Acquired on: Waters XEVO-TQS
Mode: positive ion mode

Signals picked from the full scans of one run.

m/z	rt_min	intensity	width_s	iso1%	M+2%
153.154	9.16	1.2e7	14	-	-
221.227	9.16	1.1e7	5	-	-
147.198	9.16	1.1e7	14	-	-
427.408	9.17	1.9e7	192	-	-
215.079	9.17	1.7e7	86	-	-
371.383	9.17	1.7e7	79	-	-
214.759	9.17	1.6e7	78	-	-
427.600	9.17	1.4e7	54	-	-
88.856	9.17	1.4e7	19	-	-
85.013	9.17	1.4e7	23	-	-
147.070	9.17	1.3e7	20	-	-
177.105	9.17	1.2e7	32	-	-
108.966	9.17	1.2e7	10	-	-
285.389	9.17	1.2e7	6	-	-
315.228	9.17	1.1e7	10	-	-
174.991	9.17	1.1e7	5	-	-
427.280	9.19	2.0e7	190	-	-
284.173	9.19	1.8e7	46	-	-
429.265	9.19	1.6e7	81	-	-
89.112	9.19	1.5e7	82	-	-
324.129	9.19	1.4e7	25	-	-
283.981	9.19	1.3e7	6	-	-
284.557	9.19	1.3e7	16	-	-
285.069	9.19	1.3e7	17	-	-
135.607	9.19	1.2e7	11	-	-
498.413	9.19	1.1e7	6	-	-
423.182	9.19	1.1e7	23	-	-
407.431	9.19	1.1e7	9	-	-
179.218	9.19	1.1e7	6	-	-
57.090	9.21	1.3e7	17	-	-
284.813	9.21	1.2e7	9	-	-
56.897	9.21	1.2e7	33	-	-
123.119	9.21	1.2e7	15	-	-
123.183	9.21	1.2e7	18	-	-
283.852	9.21	1.2e7	8	-	-
370.743	9.22	1.5e7	52	-	-
284.941	9.22	1.4e7	20	-	-
106.980	9.22	1.3e7	8	-	-
69.258	9.22	1.2e7	10	-	-
146.622	9.22	1.1e7	7	-	-
220.906	9.22	1.1e7	9	-	-
317.021	9.22	1.1e7	10	-	-
371.255	9.24	1.9e7	83	-	-
427.472	9.24	1.8e7	109	-	-
111.015	9.24	1.4e7	39	-	-
241.206	9.24	1.4e7	8	-	-
84.885	9.24	1.3e7	20	-	-
181.075	9.24	1.3e7	35	-	-
180.947	9.24	1.3e7	42	-	-
198.109	9.24	1.3e7	7	-	-
146.686	9.24	1.2e7	8	-	-
165.129	9.24	1.1e7	13	-	-
429.073	9.26	1.6e7	18	-	-
204.641	9.26	1.5e7	69	-	-
284.429	9.26	1.5e7	12	-	-
429.201	9.26	1.4e7	56	-	-
82.708	9.26	1.4e7	35	-	-
266.307	9.26	1.4e7	12	-	-
181.267	9.26	1.4e7	22	-	-
163.400	9.26	1.3e7	7	-	-
80.658	9.26	1.3e7	27	-	-
426.768	9.26	1.3e7	66	-	-
179.858	9.26	1.3e7	5	-	-
428.945	9.26	1.2e7	8	-	-
285.133	9.26	1.2e7	16	-	-
118.380	9.26	1.2e7	9	-	-
135.095	9.26	1.2e7	8	-	-
139.257	9.26	1.2e7	58	-	-
57.025	9.26	1.2e7	10	-	-
427.216	9.27	2.0e7	203	-	-
163.336	9.27	1.6e7	35	-	-
96.925	9.27	1.5e7	49	-	-
204.577	9.27	1.4e7	6	-	-
325.665	9.27	1.4e7	40	-	-
241.014	9.27	1.3e7	13	-	-
429.393	9.27	1.3e7	19	-	-
284.621	9.27	1.1e7	13	-	-
266.371	9.27	1.1e7	12	-	-
100.448	9.27	1.1e7	9	-	-
198.237	9.27	1.1e7	7	-	-
97.182	9.29	1.8e7	53	-	-
325.537	9.29	1.8e7	103	-	-
162.888	9.29	1.7e7	90	-	-
82.964	9.29	1.6e7	70	-	-
163.272	9.29	1.6e7	99	-	-
325.601	9.29	1.6e7	80	-	-
267.844	9.29	1.5e7	108	-	-
97.246	9.29	1.5e7	52	-	-
265.923	9.29	1.5e7	12	-	-
83.284	9.29	1.5e7	37	-	-
266.115	9.29	1.4e7	21	-	-
180.179	9.29	1.4e7	28	-	-
266.051	9.29	1.4e7	11	-	-
179.986	9.29	1.4e7	25	-	-
265.987	9.29	1.3e7	19	-	-
180.883	9.29	1.3e7	12	-	-
324.001	9.29	1.2e7	27	-	-
220.970	9.29	1.1e7	7	-	-
97.118	9.31	1.6e7	47	-	-
82.836	9.31	1.6e7	177	-	-
82.900	9.31	1.5e7	54	-	-
83.220	9.31	1.5e7	39	-	-
162.632	9.31	1.5e7	13	-	-
96.797	9.31	1.4e7	34	-	-
180.819	9.31	1.4e7	9	-	-
181.139	9.31	1.4e7	33	-	-
283.916	9.31	1.3e7	14	-	-
317.277	9.31	1.3e7	14	-	-
111.207	9.31	1.3e7	14	-	-
229.167	9.31	1.1e7	6	-	-
180.755	9.31	1.1e7	7	-	-
83.156	9.32	1.6e7	46	-	-
180.051	9.32	1.5e7	24	-	-
96.733	9.32	1.4e7	24	-	-
68.618	9.32	1.3e7	11	-	-
70.603	9.32	1.3e7	11	-	-
123.055	9.34	1.3e7	26	-	-
180.307	9.34	1.3e7	11	-	-
324.449	9.34	1.3e7	40	-	-
83.028	9.36	1.8e7	70	-	-
85.013	9.36	1.5e7	28	-	-
214.951	9.36	1.5e7	70	-	-
68.682	9.36	1.5e7	59	-	-
107.236	9.36	1.5e7	18	-	-
180.115	9.36	1.5e7	15	-	-
181.011	9.36	1.4e7	29	-	-
181.203	9.36	1.4e7	41	-	-
241.078	9.36	1.4e7	11	-	-
179.922	9.36	1.4e7	18	-	-
162.824	9.37	1.8e7	77	-	-
162.696	9.37	1.6e7	81	-	-
180.243	9.37	1.6e7	17	-	-
407.175	9.37	1.4e7	60	-	-
215.207	9.39	1.6e7	105	-	-
429.137	9.39	1.5e7	94	-	-
84.949	9.39	1.4e7	43	-	-
69.258	9.39	1.4e7	26	-	-
266.179	9.39	1.4e7	15	-	-
407.111	9.39	1.3e7	68	-	-
265.795	9.39	1.2e7	11	-	-
123.247	9.39	1.1e7	10	-	-
440.790	9.41	1.7e7	108	-	-
68.746	9.41	1.6e7	59	-	-
121.326	9.41	1.5e7	27	-	-
121.198	9.41	1.5e7	73	-	-
120.877	9.41	1.5e7	81	-	-
109.094	9.41	1.5e7	35	-	-
147.262	9.41	1.3e7	11	-	-
240.757	9.41	1.3e7	26	-	-
122.799	9.41	1.2e7	13	-	-
110.759	9.41	1.1e7	7	-	-
215.015	9.42	1.7e7	72	-	-
138.681	9.42	1.5e7	21	-	-
631.007	9.42	1.4e7	19	-	-
109.158	9.42	1.3e7	11	-	-
82.644	9.42	1.2e7	25	-	-
317.149	9.42	1.2e7	5	-	-
229.103	9.42	1.2e7	10	-	-
191.193	9.42	1.1e7	9	-	-
81.235	9.44	1.5e7	47	-	-
407.367	9.44	1.4e7	91	-	-
240.693	9.44	1.4e7	24	-	-
106.916	9.44	1.3e7	8	-	-
241.142	9.44	1.3e7	15	-	-
324.001	9.44	1.2e7	12	-	-
85.269	9.44	1.1e7	7	-	-
175.120	9.44	1.1e7	6	-	-
97.053	9.46	1.7e7	53	-	-
96.989	9.46	1.6e7	52	-	-
145.021	9.46	1.5e7	38	-	-
96.861	9.46	1.5e7	43	-	-
429.201	9.46	1.5e7	9	-	-
109.222	9.46	1.4e7	18	-	-
407.239	9.46	1.4e7	65	-	-
85.205	9.46	1.4e7	36	-	-
144.957	9.46	1.4e7	10	-	-
429.009	9.46	1.4e7	29	-	-
108.837	9.46	1.3e7	8	-	-
106.852	9.46	1.1e7	12	-	-
324.321	9.47	1.6e7	53	-	-
99.551	9.47	1.6e7	64	-	-
426.832	9.47	1.5e7	87	-	-
214.823	9.47	1.5e7	49	-	-
80.978	9.47	1.4e7	77	-	-
108.966	9.47	1.4e7	26	-	-
324.065	9.47	1.4e7	30	-	-
122.991	9.47	1.3e7	29	-	-
145.085	9.47	1.3e7	19	-	-
110.823	9.47	1.2e7	20	-	-
151.169	9.47	1.2e7	19	-	-
144.765	9.47	1.2e7	13	-	-
163.080	9.49	1.8e7	99	-	-
82.772	9.49	1.5e7	58	-	-
134.838	9.49	1.4e7	9	-	-
750.086	9.49	1.3e7	7	-	-
153.154	9.49	1.3e7	7	-	-
317.085	9.49	1.2e7	15	-	-
176.849	9.49	1.2e7	6	-	-
97.310	9.51	1.5e7	33	-	-
84.821	9.51	1.4e7	27	-	-
144.701	9.51	1.2e7	6	-	-
284.621	9.51	1.2e7	5	-	-
84.757	9.52	1.6e7	8	-	-
144.829	9.52	1.2e7	16	-	-
276.873	9.54	2.0e7	294	-	-
132.597	9.54	1.7e7	18	-	-
146.942	9.54	1.6e7	45	-	-
121.262	9.54	1.5e7	95	-	-
106.980	9.54	1.4e7	11	-	-
180.243	9.54	1.3e7	10	-	-
740.163	9.54	1.3e7	27	-	-
56.833	9.54	1.2e7	11	-	-
137.016	9.54	1.1e7	5	-	-
278.602	9.56	1.5e7	89	-	-
81.299	9.56	1.3e7	7	-	-
159.494	9.56	1.3e7	10	-	-
153.090	9.56	1.1e7	6	-	-
152.962	9.56	1.1e7	14	-	-
80.850	9.57	1.5e7	52	-	-
147.134	9.57	1.4e7	57	-	-
123.055	9.57	1.4e7	14	-	-
120.749	9.57	1.4e7	41	-	-
146.750	9.57	1.3e7	44	-	-
177.105	9.57	1.2e7	4	-	-
441.622	9.59	1.5e7	23	-	-
85.077	9.59	1.5e7	48	-	-
100.448	9.59	1.3e7	13	-	-
57.090	9.59	1.2e7	8	-	-
528.377	9.59	1.1e7	6	-	-
191.065	9.59	1.1e7	9	-	-
189.080	9.59	1.1e7	13	-	-
740.419	9.61	1.5e7	33	-	-
675.950	9.61	1.5e7	22	-	-
750.150	9.61	1.3e7	22	-	-
428.945	9.61	1.2e7	15	-	-
190.937	9.61	1.1e7	13	-	-
80.722	9.62	1.7e7	50	-	-
147.006	9.62	1.6e7	83	-	-
107.044	9.62	1.4e7	41	-	-
68.618	9.62	1.2e7	9	-	-
70.667	9.64	1.5e7	70	-	-
285.389	9.64	1.2e7	24	-	-
221.227	9.64	1.2e7	7	-	-
153.026	9.64	1.2e7	7	-	-
145.213	9.64	1.2e7	9	-	-
277.385	9.66	2.0e7	376	-	-
284.365	9.66	1.8e7	92	-	-
284.557	9.66	1.6e7	17	-	-
490.026	9.66	1.6e7	9	-	-
371.127	9.66	1.5e7	9	-	-
147.198	9.66	1.5e7	21	-	-
144.893	9.66	1.3e7	25	-	-
498.349	9.66	1.3e7	15	-	-
698.358	9.66	1.3e7	6	-	-
323.937	9.66	1.2e7	7	-	-
207.010	9.66	1.1e7	10	-	-
214.887	9.67	1.6e7	9	-	-
490.090	9.67	1.6e7	10	-	-
221.098	9.67	1.4e7	12	-	-
109.030	9.67	1.4e7	44	-	-
284.941	9.67	1.3e7	19	-	-
429.201	9.67	1.3e7	8	-	-
698.165	9.67	1.3e7	4	-	-
498.285	9.67	1.3e7	11	-	-
204.577	9.67	1.2e7	13	-	-
528.185	9.67	1.0e7	6	-	-
277.449	9.69	1.8e7	101	-	-
490.282	9.69	1.7e7	11	-	-
503.151	9.69	1.6e7	6	-	-
284.621	9.69	1.6e7	13	-	-
503.215	9.69	1.5e7	7	-	-
503.343	9.69	1.5e7	9	-	-
220.970	9.69	1.5e7	17	-	-
111.207	9.69	1.4e7	9	-	-
285.069	9.69	1.4e7	31	-	-
528.249	9.69	1.4e7	13	-	-
520.310	9.71	1.8e7	17	-	-
490.218	9.71	1.7e7	9	-	-
490.410	9.71	1.6e7	9	-	-
519.926	9.71	1.6e7	9	-	-
519.990	9.71	1.5e7	11	-	-
489.962	9.71	1.5e7	6	-	-
489.898	9.71	1.4e7	7	-	-
429.329	9.71	1.4e7	24	-	-
490.474	9.71	1.4e7	7	-	-
503.407	9.71	1.3e7	9	-	-
220.842	9.71	1.3e7	10	-	-
283.852	9.71	1.2e7	11	-	-
97.246	9.71	1.2e7	6	-	-
285.325	9.71	1.2e7	18	-	-
150.977	9.71	1.2e7	8	-	-
498.413	9.71	1.2e7	5	-	-
177.169	9.72	1.8e7	23	-	-
277.513	9.72	1.7e7	95	-	-
490.346	9.72	1.6e7	11	-	-
520.502	9.72	1.6e7	10	-	-
283.981	9.72	1.6e7	45	-	-
490.154	9.72	1.5e7	8	-	-
740.483	9.72	1.5e7	25	-	-
740.547	9.72	1.4e7	18	-	-
740.099	9.72	1.3e7	13	-	-
503.279	9.72	1.3e7	14	-	-
177.041	9.72	1.3e7	22	-	-
123.119	9.72	1.3e7	9	-	-
85.269	9.72	1.2e7	11	-	-
277.129	9.74	2.1e7	391	-	-
520.246	9.74	2.1e7	17	-	-
520.054	9.74	1.9e7	13	-	-
520.118	9.74	1.8e7	13	-	-
520.566	9.74	1.7e7	10	-	-
520.374	9.74	1.7e7	10	-	-
520.182	9.74	1.7e7	10	-	-
503.087	9.74	1.5e7	6	-	-
429.073	9.74	1.4e7	22	-	-
89.304	9.74	1.3e7	16	-	-
276.937	9.76	2.2e7	374	-	-
277.001	9.76	2.1e7	386	-	-
520.438	9.76	1.8e7	14	-	-
407.239	9.76	1.6e7	18	-	-
740.291	9.76	1.5e7	20	-	-
177.233	9.76	1.5e7	13	-	-
520.630	9.76	1.4e7	7	-	-
277.321	9.77	2.2e7	554	-	-
519.862	9.77	1.4e7	9	-	-
407.303	9.77	1.3e7	35	-	-
277.577	9.77	1.3e7	10	-	-
85.141	9.77	1.2e7	6	-	-
88.792	9.79	1.8e7	41	-	-
215.143	9.79	1.6e7	86	-	-
121.005	9.79	1.6e7	77	-	-
324.449	9.79	1.6e7	8	-	-
84.885	9.79	1.5e7	5	-	-
89.240	9.79	1.5e7	61	-	-
88.920	9.79	1.5e7	92	-	-
138.873	9.81	2.1e7	50	-	-
138.681	9.81	2.1e7	19	-	-
132.661	9.81	1.8e7	513	-	-
185.110	9.81	1.8e7	16	-	-
111.271	9.81	1.5e7	49	-	-
133.365	9.81	1.5e7	99	-	-
70.667	9.81	1.4e7	9	-	-
85.077	9.81	1.4e7	23	-	-
69.194	9.81	1.4e7	42	-	-
426.192	9.81	1.3e7	7	-	-
184.661	9.81	1.3e7	10	-	-
147.262	9.81	1.3e7	12	-	-
139.193	9.82	2.3e7	35	-	-
128.819	9.82	2.2e7	14	-	-
128.947	9.82	2.2e7	16	-	-
425.615	9.82	2.2e7	14	-	-
139.129	9.82	2.2e7	50	-	-
128.755	9.82	2.2e7	14	-	-
128.690	9.82	2.1e7	13	-	-
198.942	9.82	2.0e7	20	-	-
425.679	9.82	1.8e7	11	-	-
341.289	9.82	1.6e7	34	-	-
68.938	9.82	1.6e7	258	-	-
139.321	9.82	1.6e7	7	-	-
128.562	9.82	1.5e7	7	-	-
129.331	9.82	1.5e7	10	-	-
109.158	9.82	1.4e7	16	-	-
110.887	9.82	1.4e7	21	-	-
285.005	9.82	1.4e7	27	-	-
132.597	9.82	1.3e7	6	-	-
425.807	9.82	1.3e7	6	-	-
176.913	9.82	1.3e7	11	-	-
110.759	9.82	1.3e7	11	-	-
199.134	9.84	2.2e7	23	-	-
139.065	9.84	2.2e7	86	-	-
138.745	9.84	2.1e7	73	-	-
184.917	9.84	1.9e7	13	-	-
128.626	9.84	1.9e7	12	-	-
425.743	9.84	1.8e7	12	-	-
138.617	9.84	1.8e7	19	-	-
139.257	9.84	1.8e7	21	-	-
185.046	9.84	1.8e7	14	-	-
298.644	9.84	1.8e7	10	-	-
324.385	9.84	1.8e7	49	-	-
421.646	9.84	1.7e7	7	-	-
184.789	9.84	1.6e7	8	-	-
324.193	9.84	1.5e7	62	-	-
138.553	9.84	1.5e7	8	-	-
199.390	9.84	1.5e7	11	-	-
184.725	9.84	1.5e7	10	-	-
429.201	9.84	1.4e7	8	-	-
340.905	9.84	1.3e7	15	-	-
199.262	9.86	2.3e7	17	-	-
199.198	9.86	2.2e7	25	-	-
424.655	9.86	2.2e7	15	-	-
420.749	9.86	2.1e7	14	-	-
198.878	9.86	2.1e7	19	-	-
199.326	9.86	2.1e7	15	-	-
198.814	9.86	1.9e7	12	-	-
184.981	9.86	1.9e7	15	-	-
198.750	9.86	1.8e7	12	-	-
340.969	9.86	1.6e7	21	-	-
341.225	9.86	1.6e7	31	-	-
69.130	9.86	1.5e7	126	-	-
341.097	9.86	1.5e7	26	-	-
111.015	9.86	1.5e7	38	-	-
